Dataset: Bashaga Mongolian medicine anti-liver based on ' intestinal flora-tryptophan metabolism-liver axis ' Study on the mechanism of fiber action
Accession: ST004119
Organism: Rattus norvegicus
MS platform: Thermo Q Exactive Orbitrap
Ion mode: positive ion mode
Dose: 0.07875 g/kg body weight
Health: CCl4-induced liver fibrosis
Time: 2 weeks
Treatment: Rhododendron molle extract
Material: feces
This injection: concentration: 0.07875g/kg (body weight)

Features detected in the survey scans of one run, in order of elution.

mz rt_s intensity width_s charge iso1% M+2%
412.2912 234 3.3e5 51 - - -
579.3501 234 3.1e5 13 - - -
161.0599 234 2.8e5 47 - - -
255.2110 234 2.6e5 17 - - -
425.2686 234 2.6e5 28 - - -
479.2998 234 2.5e5 47 - - -
357.1347 234 2.5e5 19 - - -
581.3664 234 2.4e5 13 - - -
107.0497 234 2.4e5 24 - - -
233.0810 234 2.4e5 15 - - -
285.1851 234 2.3e5 9 - - -
311.1846 234 2.1e5 17 - - -
321.1811 236 2.6e6 9 - - -
377.2800 236 2.3e6 19 1 24 -
299.0917 236 2.0e6 9 - - -
422.2288 236 1.8e6 9 - - -
299.1279 236 1.4e6 9 - - -
421.3065 236 1.1e6 22 1 23 -
421.2583 236 7.3e5 24 - - -
197.1175 236 7.0e5 11 - - -
467.2761 236 6.6e5 15 - - -
421.1497 236 5.9e5 13 - - -
229.1437 236 5.9e5 24 - - -
241.1800 236 5.5e5 13 - - -
269.1372 236 3.3e5 13 - - -
263.1281 236 3.1e5 13 - - -
277.1801 236 2.5e5 26 - - -
517.3290 238 1.5e6 17 - - -
419.2911 238 8.6e5 13 - - -
193.0862 238 8.1e5 43 - - -
211.0967 238 6.5e5 13 - - -
359.2694 238 5.2e5 9 - - -
430.2253 238 4.1e5 15 - - -
325.2738 238 4.0e5 9 - - -
375.2163 238 3.2e5 69 - - -
375.2532 238 3.1e5 30 - - -
909.4254 240 2.1e6 9 - - -
367.2098 240 1.7e6 28 1 24 -
639.2911 240 1.5e6 15 1 32 -
567.1861 240 9.8e5 15 1 33 -
327.2170 240 9.4e5 43 - - -
480.3168 240 9.2e5 13 1 34 -
661.2730 240 9.2e5 15 - - -
327.1593 240 7.8e5 9 - - -
243.1205 240 6.3e5 9 - - -
239.0552 240 5.3e5 13 - - -
186.2218 240 4.0e5 9 - - -
194.1178 240 3.8e5 11 - - -
343.2633 240 3.3e5 13 - - -
252.1231 240 2.1e5 13 - - -
363.1802 242 1.9e6 11 - - -
432.2415 242 1.8e6 15 1 24 -
602.2231 242 1.4e6 15 1 31 -
318.3004 242 1.0e6 7 - - -
657.2894 242 9.6e5 9 - - -
403.3533 242 9.5e5 17 - - -
315.1227 242 9.5e5 11 - - -
472.2444 242 8.3e5 17 - - -
202.2167 242 7.4e5 9 - - -
423.2746 242 7.3e5 30 - - -
458.3348 242 6.8e5 13 - - -
305.2474 242 5.1e5 41 - - -
607.1789 242 4.9e5 11 - - -
585.1965 242 4.9e5 19 - - -
607.3119 242 4.7e5 9 - - -
323.2581 242 4.5e5 43 - - -
221.1174 242 4.0e5 22 - - -
275.1642 242 3.8e5 13 - - -
321.1694 242 3.6e5 24 - - -
222.1125 242 3.5e5 35 - - -
443.2166 242 3.1e5 15 - - -
379.2114 242 3.1e5 11 - - -
114.0738 242 3.0e5 30 - - -
267.1954 242 2.9e5 11 - - -
493.3158 242 2.7e5 20 - - -
419.3479 244 6.1e5 9 - - -
104.5075 244 2.5e5 15 - - -
149.9529 244 2.1e5 15 - - -
146.0602 247 1.6e6 9 - - -
271.6488 247 1.3e6 19 2 34 -
110.5221 247 9.5e5 11 - - -
339.2530 247 8.7e5 30 - - -
351.2318 247 8.6e5 15 - - -
411.2357 247 8.3e5 28 1 41 -
637.2752 247 7.9e5 9 - - -
207.0653 247 7.2e5 56 - - -
397.2568 247 6.8e5 24 - - -
130.0654 247 6.4e5 13 - - -
253.1950 247 4.5e5 13 - - -
309.2207 247 3.9e5 15 - - -
181.0146 247 3.7e5 43 - - -
401.2324 247 3.1e5 24 - - -
455.2796 247 3.1e5 73 - - -
341.2691 247 2.9e5 24 - - -
391.2493 247 2.3e5 13 - - -
143.0857 247 2.1e5 15 - - -
387.2529 249 2.5e6 26 1 29 -
361.2848 249 2.4e6 11 - - -
609.3281 249 2.0e6 11 1 29 -
429.3002 249 1.9e6 35 1 33 -
365.2324 249 1.4e6 11 - - -
369.2423 249 1.1e6 39 1 32 -
514.3200 249 1.1e6 11 - - -
139.1118 249 9.8e5 9 - - -
440.1941 249 9.1e5 15 - - -
349.2008 249 8.9e5 15 - - -
341.2475 249 8.4e5 22 - - -
335.2218 249 8.3e5 39 - - -
239.1643 249 7.3e5 17 - - -
483.3105 249 7.2e5 13 - - -
385.2375 249 6.6e5 47 - - -
475.3423 249 6.5e5 28 - - -
498.3248 249 6.2e5 19 - - -
391.2098 249 5.4e5 28 - - -
285.1850 249 5.3e5 13 - - -
477.3207 249 4.8e5 41 - - -
271.2057 249 4.5e5 41 - - -
425.2513 249 4.2e5 17 - - -
257.1748 249 4.1e5 9 - - -
393.2259 249 4.1e5 71 - - -
167.1068 249 3.9e5 69 - - -
303.1956 249 3.7e5 30 - - -
448.3148 249 3.0e5 32 - - -
549.3762 249 2.9e5 60 - - -
473.3626 249 2.8e5 17 - - -
477.2841 249 2.8e5 32 - - -
269.1901 249 2.8e5 65 - - -
489.2849 249 2.4e5 17 - - -
351.2530 251 1.6e6 9 - - -
359.2580 251 1.1e6 15 - - -
347.2217 251 7.7e5 26 - - -
331.1904 251 5.3e5 47 - - -
423.2892 251 5.2e5 17 - - -
404.2521 251 4.4e5 24 - - -
419.2789 251 2.3e5 19 - - -
200.2221 253 2.5e6 9 - - -
373.3056 253 1.4e6 11 - - -
453.2997 253 1.0e6 17 - - -
281.1381 253 8.7e5 9 - - -
425.2897 253 7.3e5 7 - - -
456.3190 253 6.9e5 24 - - -
233.1173 253 5.6e5 11 - - -
269.2111 253 3.5e5 15 - - -
305.1858 255 1.8e6 11 - - -
442.3165 255 1.5e6 9 - - -
447.3107 255 1.4e6 56 - - -
447.2721 255 9.6e5 11 - - -
406.2673 255 8.0e5 24 - - -
273.1483 255 7.4e5 17 - - -
384.2383 255 7.3e5 13 - - -
251.2006 255 6.0e5 13 - - -
269.1748 255 5.9e5 11 - - -
212.1280 255 5.9e5 13 - - -
128.1431 255 5.8e5 13 - - -
327.1680 255 5.2e5 9 - - -
427.2666 257 2.4e6 9 - - -
201.2355 257 2.2e6 11 - - -
613.3590 257 1.7e6 15 1 50 -
403.2480 257 1.4e6 32 - - -
445.2950 257 1.1e6 62 - - -
427.2843 257 9.9e5 64 1 25 -
265.1511 257 8.5e5 13 - - -
110.5221 257 8.4e5 28 - - -
299.2369 257 8.2e5 22 - - -
463.3047 257 7.7e5 58 - - -
200.3120 257 5.3e5 9 - - -
257.1899 257 4.6e5 28 - - -
317.2477 257 4.3e5 11 - - -
264.1434 257 3.8e5 19 - - -
459.2734 257 3.7e5 47 - - -
435.2363 257 3.3e5 45 - - -
307.2631 257 3.0e5 11 - - -
275.2005 260 2.4e6 13 1 16 -
455.3155 260 2.1e6 26 - - -
329.2319 260 1.1e6 9 - - -
401.1613 260 1.0e6 9 - - -
357.3110 260 7.8e5 9 - - -
401.2681 260 7.0e5 9 - - -
471.3474 260 6.5e5 43 - - -
114.0175 260 5.6e5 82 - - -
253.1433 260 5.4e5 6 - - -
287.2006 260 5.3e5 28 - - -
461.2891 260 5.2e5 41 - - -
416.2463 260 4.6e5 15 - - -
115.0160 260 3.7e5 102 - - -
399.2528 260 3.3e5 24 - - -
329.2110 260 2.2e5 17 - - -
107.0860 260 2.0e5 17 - - -
182.1178 262 2.3e6 6 - - -
333.2061 262 8.9e5 58 - - -
417.2633 262 5.0e5 30 - - -
377.2684 262 3.1e5 11 - - -
457.2567 262 2.4e5 19 - - -
377.3163 262 2.3e5 9 - - -
287.2693 264 1.7e6 9 - - -
359.2217 264 4.3e5 47 - - -
301.1622 264 4.3e5 9 - - -
367.3320 266 1.8e6 9 - - -
244.6380 266 1.2e6 7 - - -
463.2141 266 1.0e6 9 - - -
